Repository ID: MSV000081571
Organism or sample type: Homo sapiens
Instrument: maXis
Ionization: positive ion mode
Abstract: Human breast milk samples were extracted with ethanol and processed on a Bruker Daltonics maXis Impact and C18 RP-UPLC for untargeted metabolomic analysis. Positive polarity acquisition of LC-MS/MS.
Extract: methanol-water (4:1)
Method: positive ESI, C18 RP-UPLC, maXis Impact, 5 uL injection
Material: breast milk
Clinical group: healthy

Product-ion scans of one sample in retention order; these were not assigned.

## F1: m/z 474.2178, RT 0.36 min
86.096 | 39
97.027 | 2
127.040 | 4
130.053 | 2
132.076 | 6
132.102 | 100
133.105 | 5
145.049 | 11
163.059 | 5
221.024 | 2

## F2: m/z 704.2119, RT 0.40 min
145.050 | 4
163.060 | 13
272.066 | 2
325.113 | 4
353.090 | 5
362.097 | 24
363.098 | 2
365.105 | 100
366.108 | 6

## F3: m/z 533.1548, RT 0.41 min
170.035 | 4
182.033 | 18
191.038 | 36
200.045 | 23
209.049 | 3
233.046 | 3
237.027 | 4
242.054 | 6
251.062 | 3
261.029 | 7
263.059 | 22
272.065 | 43
279.038 | 13
281.070 | 19
321.049 | 12
323.080 | 4
332.083 | 3
344.086 | 12
353.091 | 32
362.096 | 100
363.060 | 5
363.100 | 7

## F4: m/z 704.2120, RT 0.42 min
145.050 | 4
163.060 | 12
272.065 | 2
325.113 | 5
353.092 | 4
362.097 | 30
363.099 | 3
365.105 | 100
366.109 | 6

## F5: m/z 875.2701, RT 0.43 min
353.089 | 4
362.096 | 100
363.098 | 11
533.155 | 9
533.654 | 3

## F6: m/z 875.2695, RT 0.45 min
353.092 | 5
362.096 | 100
363.099 | 6
364.094 | 2
533.156 | 12
533.655 | 6

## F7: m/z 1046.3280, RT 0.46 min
163.061 | 6
325.112 | 7
343.126 | 3
362.096 | 100
363.099 | 8
364.089 | 2
365.107 | 14
366.137 | 2
533.154 | 46
533.657 | 15
534.153 | 6

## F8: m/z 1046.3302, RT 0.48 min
163.060 | 6
325.114 | 8
343.124 | 5
362.096 | 100
363.100 | 6
364.091 | 2
365.106 | 21
533.156 | 50
533.657 | 20
534.161 | 8

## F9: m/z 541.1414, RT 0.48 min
145.049 | 17
163.058 | 7
198.971 | 8
199.027 | 6
228.976 | 6
234.987 | 12
270.989 | 6
277.002 | 100
278.005 | 7
288.997 | 12
289.054 | 5
295.007 | 20
307.018 | 10
337.022 | 18
352.080 | 5
361.078 | 12
365.110 | 5
370.074 | 7
379.033 | 46
397.046 | 47
398.048 | 13
415.056 | 6

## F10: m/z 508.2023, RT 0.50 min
97.029 | 4
103.053 | 3
120.081 | 100
121.084 | 5
131.050 | 4
145.051 | 2
148.076 | 2
149.060 | 5
163.061 | 2
166.086 | 68
167.090 | 13
185.040 | 2
191.038 | 4
264.072 | 2
272.066 | 2
365.107 | 11

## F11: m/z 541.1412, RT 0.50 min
163.058 | 12
186.967 | 15
198.969 | 12
216.983 | 15
228.977 | 18
232.990 | 12
234.987 | 14
258.989 | 10
261.026 | 11
271.050 | 11
277.001 | 100
289.002 | 21
295.011 | 22
319.010 | 13
337.029 | 22
361.072 | 17
370.084 | 13
379.029 | 59
380.034 | 16
395.046 | 15
397.041 | 88
398.048 | 14

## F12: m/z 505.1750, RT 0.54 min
91.042 | 7
120.081 | 100
127.036 | 5
128.046 | 5
145.047 | 9
147.062 | 4
148.000 | 4
150.021 | 7
163.060 | 16
166.085 | 39
201.011 | 4
321.071 | 4
323.000 | 4
325.110 | 5
353.088 | 4
362.098 | 7
366.069 | 4
464.199 | 4

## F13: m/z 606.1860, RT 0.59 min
191.035 | 7
193.031 | 8
200.051 | 8
261.039 | 14
263.054 | 8
264.075 | 17
272.068 | 26
275.073 | 6
279.038 | 8
281.066 | 8
302.085 | 7
321.054 | 12
344.090 | 16
353.096 | 28
353.262 | 9
355.080 | 6
362.097 | 100
365.097 | 10
366.112 | 10
402.051 | 6
426.115 | 10
435.125 | 33

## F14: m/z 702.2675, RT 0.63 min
85.028 | 3
127.039 | 6
145.049 | 15
163.060 | 46
164.063 | 5
191.037 | 5
200.041 | 3
263.059 | 4
272.065 | 12
281.072 | 6
321.046 | 3
325.111 | 11
343.124 | 8
344.088 | 4
353.093 | 18
362.097 | 100
363.097 | 7
365.105 | 21

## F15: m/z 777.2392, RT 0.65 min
229.987 | 8
272.070 | 9
277.002 | 28
278.996 | 8
321.052 | 8
329.040 | 11
337.025 | 8
353.092 | 32
362.096 | 75
363.100 | 8
364.970 | 9
365.102 | 13
365.201 | 8
379.023 | 11
397.045 | 37
415.058 | 8
433.022 | 42
435.023 | 17
435.129 | 100
436.012 | 9
453.012 | 9
511.150 | 8

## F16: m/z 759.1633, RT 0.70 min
158.991 | 7
168.062 | 7
185.015 | 8
261.025 | 13
273.027 | 9
279.040 | 26
321.052 | 51
322.052 | 14
355.024 | 7
362.093 | 7
374.102 | 7
417.046 | 31
419.039 | 17
428.999 | 8
435.053 | 17
437.052 | 21
441.093 | 11
446.015 | 7
483.104 | 100
484.101 | 13
603.137 | 38
604.135 | 10

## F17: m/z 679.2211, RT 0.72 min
231.970 | 4
264.075 | 4
279.052 | 3
295.006 | 4
320.995 | 4
321.047 | 5
337.106 | 11
337.944 | 4
342.047 | 5
359.052 | 3
362.101 | 5
362.991 | 3
365.105 | 100
366.110 | 12
367.991 | 5
382.999 | 5
389.051 | 3
397.001 | 4
414.983 | 3
420.914 | 4
508.169 | 4
519.065 | 4

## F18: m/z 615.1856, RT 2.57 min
204.042 | 6
216.047 | 3
251.902 | 2
286.167 | 2
301.073 | 18
302.074 | 4
336.047 | 2
337.104 | 100
338.111 | 20
339.112 | 3
350.907 | 3
371.265 | 2
420.732 | 2
449.503 | 3
495.960 | 2
498.794 | 2
535.029 | 2

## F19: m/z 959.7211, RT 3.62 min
143.117 | 3
183.150 | 35
184.151 | 3
189.123 | 6
211.144 | 28
252.133 | 3
286.177 | 100
287.178 | 19
288.178 | 4
311.225 | 3
385.247 | 5
728.421 | 3
766.457 | 2
788.128 | 3
801.371 | 3
821.372 | 2
830.883 | 3
858.396 | 6
858.649 | 3
858.910 | 4
859.395 | 4
887.948 | 3

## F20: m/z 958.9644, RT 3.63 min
86.101 | 6
143.117 | 6
183.147 | 30
184.163 | 4
189.123 | 9
211.145 | 26
212.147 | 7
286.175 | 100
287.182 | 15
302.181 | 3
385.241 | 8
800.890 | 4
818.671 | 3
826.144 | 3
830.391 | 3
830.625 | 3
858.406 | 3
858.647 | 4
858.894 | 6
888.166 | 2
888.430 | 2
956.081 | 3

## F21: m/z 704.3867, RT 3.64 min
84.045 | 15
110.070 | 29
136.075 | 19
155.092 | 22
183.153 | 19
184.154 | 15
205.117 | 23
211.143 | 20
230.113 | 24
252.112 | 22
266.125 | 53
280.165 | 20
282.178 | 15
320.166 | 14
334.186 | 21
361.199 | 33
369.696 | 14
379.209 | 37
405.219 | 14
448.232 | 21
542.272 | 100
543.270 | 19

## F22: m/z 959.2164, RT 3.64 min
102.058 | 3
113.069 | 3
161.093 | 3
169.132 | 3
171.112 | 3
183.146 | 14
189.122 | 4
211.142 | 25
212.140 | 3
286.177 | 100
287.183 | 15
337.096 | 4
693.700 | 3
787.863 | 3
788.367 | 4
830.626 | 3
830.656 | 3
858.914 | 7
887.686 | 4
888.400 | 4
899.370 | 3
936.720 | 3

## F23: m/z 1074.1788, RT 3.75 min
183.152 | 12
185.130 | 4
189.121 | 8
211.142 | 9
244.093 | 6
286.176 | 100
287.181 | 22
337.112 | 4
385.245 | 6
455.851 | 4
693.889 | 4
760.830 | 4
813.390 | 4
845.705 | 8
888.394 | 5
896.729 | 5
902.407 | 7
940.429 | 10
946.766 | 5
969.467 | 4
978.793 | 5
979.119 | 4

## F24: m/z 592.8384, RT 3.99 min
115.084 | 23
120.079 | 38
129.102 | 35
147.112 | 29
169.131 | 19
171.112 | 20
197.102 | 42
217.134 | 48
226.119 | 100
244.164 | 69
245.132 | 23
263.108 | 21
268.133 | 36
296.172 | 20
328.170 | 30
339.200 | 28
341.145 | 24
416.249 | 29
444.236 | 36
484.790 | 26
507.233 | 23
582.356 | 28

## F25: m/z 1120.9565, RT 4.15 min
199.178 | 63
211.144 | 41
227.174 | 58
243.110 | 56
298.174 | 56
341.219 | 47
426.235 | 87
448.233 | 38
572.331 | 39
598.318 | 60
666.362 | 50
729.406 | 42
757.919 | 38
758.421 | 45
784.940 | 58
785.452 | 60
814.461 | 52
814.970 | 40
862.479 | 100
863.473 | 45
895.986 | 45
1100.099 | 40

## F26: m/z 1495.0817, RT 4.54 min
263.172 | 30
291.171 | 50
292.174 | 13
293.186 | 65
303.168 | 30
321.180 | 100
418.234 | 15
453.243 | 25
501.309 | 15
531.315 | 30
532.314 | 13
862.475 | 15
1143.643 | 15
1144.657 | 15
1434.269 | 17
1436.790 | 13
1440.804 | 21
1441.063 | 18
1441.299 | 18
1441.556 | 37
1441.802 | 23
1442.059 | 14

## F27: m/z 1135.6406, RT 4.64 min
136.074 | 16
169.136 | 21
183.149 | 94
184.151 | 18
185.165 | 36
205.118 | 20
211.144 | 67
213.159 | 54
226.120 | 27
280.164 | 20
298.177 | 20
310.213 | 100
311.221 | 17
325.191 | 18
354.177 | 41
423.296 | 35
426.229 | 23
453.250 | 58
552.312 | 37
666.358 | 18
729.404 | 28
862.470 | 23

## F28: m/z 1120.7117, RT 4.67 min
136.075 | 23
183.149 | 62
211.143 | 82
226.118 | 100
245.129 | 33
268.165 | 42
318.142 | 23
340.161 | 47
344.196 | 38
367.235 | 31
410.240 | 67
411.239 | 25
453.246 | 28
473.240 | 64
480.313 | 26
566.327 | 46
636.299 | 26
683.382 | 26
777.462 | 26
889.546 | 24
1037.541 | 29
1038.056 | 30

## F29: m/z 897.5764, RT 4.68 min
120.079 | 23
136.075 | 28
169.098 | 28
183.149 | 61
198.125 | 27
200.141 | 23
211.144 | 47
217.131 | 28
226.119 | 100
227.103 | 43
245.128 | 35
261.122 | 20
268.166 | 32
318.145 | 37
339.237 | 21
340.160 | 31
344.196 | 22
410.240 | 25
453.244 | 34
480.316 | 23
692.369 | 20
776.459 | 27

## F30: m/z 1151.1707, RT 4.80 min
183.149 | 60
211.144 | 65
217.133 | 28
226.118 | 100
244.163 | 25
245.126 | 34
318.147 | 28
340.162 | 42
344.197 | 31
367.232 | 35
410.239 | 45
437.222 | 28
453.248 | 39
473.238 | 56
578.297 | 28
584.305 | 55
677.395 | 29
683.370 | 27
776.470 | 26
889.557 | 28
942.489 | 33
1127.134 | 25

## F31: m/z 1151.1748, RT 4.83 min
169.096 | 37
183.150 | 56
211.146 | 40
226.117 | 100
244.165 | 30
245.126 | 31
268.165 | 50
318.146 | 36
340.160 | 40
367.233 | 33
410.240 | 54
437.217 | 29
453.246 | 40
473.240 | 31
480.315 | 30
566.329 | 39
578.300 | 31
584.305 | 47
584.807 | 36
677.392 | 35
682.368 | 35
889.551 | 31

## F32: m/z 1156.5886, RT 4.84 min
115.086 | 19
169.094 | 20
183.148 | 34
198.124 | 21
211.145 | 53
217.132 | 19
226.118 | 100
233.131 | 22
244.165 | 23
245.129 | 46
245.169 | 24
318.146 | 24
340.168 | 24
408.190 | 28
410.247 | 30
453.238 | 26
460.213 | 24
473.246 | 19
565.296 | 20
566.337 | 18
889.545 | 32
1088.170 | 21

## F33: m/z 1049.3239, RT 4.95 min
129.102 | 13
169.097 | 14
169.132 | 17
183.149 | 38
197.127 | 24
198.124 | 14
211.143 | 40
217.132 | 15
226.118 | 100
226.157 | 20
227.117 | 18
268.163 | 18
282.183 | 13
323.172 | 38
354.174 | 20
436.256 | 27
453.250 | 16
470.247 | 12
480.314 | 15
511.286 | 14
624.377 | 17
862.474 | 13

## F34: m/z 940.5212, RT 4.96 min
169.134 | 10
183.150 | 41
198.123 | 24
211.143 | 43
217.132 | 11
226.118 | 100
227.122 | 10
233.127 | 13
268.165 | 18
318.147 | 12
323.171 | 24
324.228 | 11
327.172 | 10
340.167 | 12
354.178 | 17
436.253 | 17
453.247 | 17
470.242 | 13
507.224 | 11
511.290 | 18
624.368 | 20
697.367 | 14

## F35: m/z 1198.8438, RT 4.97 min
136.073 | 15
183.147 | 31
198.124 | 21
211.144 | 31
226.118 | 100
227.121 | 19
244.163 | 14
268.164 | 18
323.170 | 30
327.164 | 14
367.233 | 14
408.260 | 16
436.255 | 41
440.249 | 20
469.276 | 13
511.287 | 36
598.300 | 24
624.372 | 16
687.380 | 43
687.878 | 36
688.385 | 19
1059.612 | 19

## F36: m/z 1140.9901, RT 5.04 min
115.084 | 23
136.073 | 22
183.149 | 45
211.144 | 68
226.117 | 100
227.105 | 35
257.123 | 18
268.161 | 17
282.180 | 18
323.172 | 33
339.206 | 17
354.172 | 17
410.236 | 17
436.257 | 30
470.238 | 22
473.234 | 19
493.269 | 16
511.293 | 19
566.328 | 20
598.301 | 16
636.299 | 18
1060.600 | 22

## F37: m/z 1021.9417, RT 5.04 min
115.088 | 11
136.072 | 15
169.134 | 18
183.147 | 38
198.128 | 14
211.144 | 55
226.118 | 100
245.128 | 14
309.154 | 14
323.173 | 20
325.224 | 11
339.209 | 12
342.178 | 16
354.173 | 21
410.240 | 15
436.254 | 22
453.247 | 18
470.244 | 13
470.271 | 11
512.294 | 13
598.301 | 20
624.374 | 16

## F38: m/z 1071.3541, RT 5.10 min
183.149 | 57
198.123 | 17
211.144 | 54
226.120 | 100
323.170 | 22
327.168 | 17
339.205 | 17
354.178 | 20
436.253 | 32
453.244 | 15
470.244 | 16
484.786 | 20
507.224 | 20
511.289 | 22
598.300 | 20
624.373 | 24
640.377 | 35
640.880 | 22
697.368 | 18
753.446 | 18
862.480 | 15
1059.619 | 17

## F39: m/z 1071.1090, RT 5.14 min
169.133 | 14
183.148 | 38
198.124 | 25
211.143 | 48
226.119 | 100
226.153 | 13
257.123 | 13
323.172 | 27
327.165 | 21
339.201 | 18
354.174 | 23
436.253 | 36
440.249 | 15
470.242 | 17
511.286 | 22
598.301 | 20
624.367 | 23
640.374 | 25
640.879 | 20
697.363 | 17
753.437 | 19
902.999 | 13

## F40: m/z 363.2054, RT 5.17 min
131.001 | 2
142.940 | 2
145.050 | 2
183.071 | 6
201.081 | 8
219.090 | 20
220.095 | 4
237.101 | 100
238.107 | 16
239.102 | 4
255.110 | 18

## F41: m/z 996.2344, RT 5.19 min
183.149 | 49
197.127 | 19
198.123 | 19
211.143 | 40
226.118 | 100
226.152 | 17
227.121 | 14
268.130 | 33
286.138 | 23
323.171 | 30
325.188 | 15
327.166 | 14
354.176 | 25
371.231 | 14
381.213 | 24
399.223 | 20
436.256 | 28
507.219 | 18
511.290 | 17
598.306 | 16
624.374 | 26
697.370 | 15

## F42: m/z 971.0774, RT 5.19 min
169.130 | 12
183.148 | 64
197.131 | 24
198.123 | 17
203.120 | 19
211.145 | 39
226.119 | 100
227.121 | 14
309.155 | 14
323.174 | 32
327.164 | 13
354.177 | 34
396.221 | 14
408.260 | 12
436.257 | 28
470.238 | 14
511.287 | 17
598.296 | 15
624.378 | 23
697.359 | 15
812.440 | 13
836.518 | 12

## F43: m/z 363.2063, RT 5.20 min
139.007 | 2
165.040 | 2
167.036 | 3
183.070 | 6
190.002 | 2
195.096 | 2
201.078 | 5
219.089 | 12
219.120 | 2
226.121 | 2
230.078 | 2
236.019 | 2
237.099 | 100
238.105 | 4
243.105 | 2
255.110 | 11
265.085 | 3
279.108 | 4
307.242 | 3
326.974 | 2
339.145 | 3

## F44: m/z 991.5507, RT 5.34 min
115.086 | 32
169.136 | 17
183.149 | 100
211.142 | 86
226.118 | 94
226.158 | 21
227.117 | 25
233.128 | 22
268.166 | 23
323.171 | 51
339.202 | 17
354.175 | 32
388.170 | 18
396.224 | 27
426.245 | 17
436.262 | 19
453.252 | 20
473.241 | 24
507.227 | 23
624.362 | 20
626.881 | 18
946.544 | 18

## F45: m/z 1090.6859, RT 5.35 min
136.075 | 16
183.148 | 35
198.126 | 14
211.145 | 32
212.100 | 14
212.148 | 15
226.120 | 100
227.102 | 19
233.127 | 20
245.129 | 16
282.182 | 14
286.136 | 14
315.194 | 15
322.188 | 14
323.173 | 17
354.174 | 15
408.261 | 15
426.239 | 13
436.254 | 28
519.288 | 16
624.379 | 29
889.551 | 17

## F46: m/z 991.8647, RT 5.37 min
141.101 | 13
169.135 | 17
183.147 | 31
185.092 | 14
198.122 | 21
199.106 | 14
205.115 | 16
211.145 | 41
217.132 | 15
226.119 | 100
245.124 | 14
325.184 | 16
327.164 | 18
354.179 | 27
356.191 | 16
414.241 | 14
436.255 | 20
470.245 | 16
507.219 | 20
535.318 | 14
550.335 | 14
936.515 | 14

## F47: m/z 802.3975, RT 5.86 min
104.997 | 2
194.865 | 2
205.945 | 2
220.037 | 28
250.044 | 4
268.058 | 8
286.070 | 5
304.075 | 2
328.160 | 2
337.273 | 100
338.279 | 18
338.328 | 2
339.282 | 3
430.111 | 3
448.122 | 3
466.139 | 2
556.309 | 3
557.310 | 4
604.320 | 4
709.792 | 2
738.458 | 2
766.375 | 2

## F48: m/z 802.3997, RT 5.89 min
110.069 | 5
188.964 | 5
220.035 | 22
226.124 | 4
250.047 | 15
268.057 | 4
286.069 | 6
297.176 | 4
333.221 | 4
337.275 | 100
338.278 | 26
339.272 | 5
370.071 | 4
448.114 | 5
454.450 | 4
538.245 | 4
550.973 | 4
556.300 | 6
557.304 | 5
681.109 | 4
783.205 | 4
802.407 | 4

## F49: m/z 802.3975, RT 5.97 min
95.087 | 6
140.067 | 6
152.071 | 15
188.094 | 14
220.036 | 13
250.047 | 5
294.074 | 16
337.273 | 100
338.275 | 23
339.277 | 6
350.138 | 6
478.301 | 5
538.292 | 20
539.300 | 10
556.304 | 92
557.302 | 29
558.317 | 8
586.310 | 14
604.326 | 11
605.329 | 8
766.371 | 6
802.388 | 6

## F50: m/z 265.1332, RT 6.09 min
110.973 | 2
119.084 | 2
122.099 | 2
133.977 | 2
135.000 | 2
135.081 | 2
155.034 | 2
160.953 | 2
163.082 | 2
184.875 | 2
187.062 | 4
207.013 | 2
211.099 | 18
212.108 | 4
229.110 | 19
230.115 | 4
231.088 | 2
247.121 | 59
247.212 | 2
248.124 | 9
251.787 | 2
265.131 | 100

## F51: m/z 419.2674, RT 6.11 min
211.101 | 12
229.111 | 17
247.121 | 52
248.126 | 4
265.132 | 100
266.134 | 9
283.144 | 11
401.258 | 3
419.270 | 3

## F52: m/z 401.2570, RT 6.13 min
211.097 | 14
229.109 | 21
230.117 | 3
247.121 | 60
248.122 | 5
249.152 | 7
265.132 | 100
266.134 | 11
267.137 | 2
283.142 | 12
385.282 | 3

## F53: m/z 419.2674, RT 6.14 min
211.099 | 13
229.111 | 18
247.121 | 55
248.122 | 4
265.132 | 100
266.132 | 11
267.128 | 2
283.141 | 14
419.268 | 3

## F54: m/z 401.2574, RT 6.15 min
143.008 | 2
170.859 | 3
194.975 | 3
198.056 | 3
204.051 | 3
209.066 | 3
211.100 | 7
229.108 | 19
247.121 | 44
249.150 | 4
256.289 | 3
265.132 | 100
266.142 | 10
267.933 | 3
288.148 | 2
304.020 | 2
309.169 | 3
315.199 | 3
336.096 | 3
341.179 | 3
342.235 | 3
367.274 | 4

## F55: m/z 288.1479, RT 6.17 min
90.950 | 4
91.053 | 6
116.985 | 6
161.017 | 5
167.015 | 6
172.947 | 4
179.995 | 4
192.915 | 4
211.101 | 15
212.097 | 4
229.110 | 20
242.250 | 5
243.070 | 7
247.121 | 60
248.128 | 9
251.120 | 5
265.130 | 100
265.177 | 4
266.140 | 5
281.106 | 4
283.145 | 12
288.146 | 7

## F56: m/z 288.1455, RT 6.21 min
115.966 | 7
116.971 | 6
118.977 | 8
123.121 | 7
143.995 | 6
178.987 | 8
182.104 | 6
184.078 | 10
191.064 | 5
216.126 | 5
222.950 | 7
228.934 | 6
229.109 | 20
241.049 | 9
245.083 | 7
247.121 | 65
248.116 | 7
256.003 | 5
265.130 | 100
266.128 | 14
283.145 | 17
284.114 | 6

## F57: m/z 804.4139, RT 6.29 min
122.060 | 10
152.074 | 13
170.077 | 6
188.090 | 17
220.038 | 7
221.041 | 8
255.176 | 6
276.014 | 8
302.196 | 7
339.288 | 79
340.288 | 29
462.308 | 6
540.305 | 19
541.311 | 14
558.321 | 100
559.327 | 18
588.334 | 9
589.357 | 11
606.340 | 7
606.364 | 10
768.380 | 8
804.411 | 11

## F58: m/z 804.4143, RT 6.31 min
97.100 | 8
122.058 | 12
140.070 | 8
152.071 | 19
188.093 | 13
214.163 | 9
220.034 | 13
294.073 | 7
327.166 | 9
329.203 | 6
339.290 | 100
340.295 | 17
513.710 | 7
540.315 | 17
541.307 | 9
558.316 | 75
559.324 | 23
588.335 | 11
606.340 | 17
640.313 | 6
741.015 | 7
768.418 | 8

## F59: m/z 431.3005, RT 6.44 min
112.027 | 17
131.001 | 31
132.005 | 6
149.011 | 24
167.023 | 53
203.110 | 37
223.049 | 100
224.051 | 8
239.129 | 23
240.141 | 6
241.051 | 6
257.139 | 17
257.212 | 17
275.153 | 89
276.155 | 8
293.161 | 34
294.195 | 46
294.698 | 9
331.179 | 77
332.180 | 14
349.190 | 55
350.196 | 18

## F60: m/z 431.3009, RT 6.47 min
109.099 | 7
112.028 | 23
131.000 | 42
149.014 | 22
167.022 | 70
185.032 | 8
203.111 | 43
212.120 | 7
223.047 | 97
239.132 | 25
257.140 | 29
257.210 | 15
275.154 | 100
276.156 | 18
293.162 | 37
294.167 | 10
294.193 | 26
294.694 | 12
331.179 | 76
332.181 | 10
349.189 | 84
350.202 | 10

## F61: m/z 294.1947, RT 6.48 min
95.087 | 6
109.102 | 15
112.026 | 6
112.993 | 18
121.032 | 7
131.004 | 27
137.011 | 6
149.013 | 35
153.022 | 5
166.020 | 5
167.023 | 43
185.035 | 11
223.050 | 24
225.054 | 6
239.131 | 13
243.121 | 5
247.119 | 5
257.142 | 45
257.212 | 16
258.214 | 8
275.153 | 100
276.155 | 17

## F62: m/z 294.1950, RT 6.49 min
95.084 | 7
100.992 | 13
109.098 | 13
112.028 | 10
112.991 | 8
123.119 | 14
131.001 | 51
149.011 | 37
167.022 | 100
167.104 | 6
185.030 | 10
213.121 | 6
223.048 | 22
224.051 | 13
239.128 | 25
241.148 | 6
257.140 | 57
268.095 | 6
269.120 | 10
275.153 | 85
276.157 | 21
292.194 | 6

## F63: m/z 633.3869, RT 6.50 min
167.027 | 7
177.004 | 7
182.948 | 9
239.133 | 13
257.137 | 15
258.147 | 13
275.152 | 100
293.160 | 43
294.165 | 14
301.047 | 9
311.175 | 7
313.170 | 16
314.142 | 7
329.713 | 8
331.181 | 40
349.194 | 13
359.172 | 31
377.179 | 22
378.185 | 14
427.018 | 7
468.095 | 8
527.261 | 7
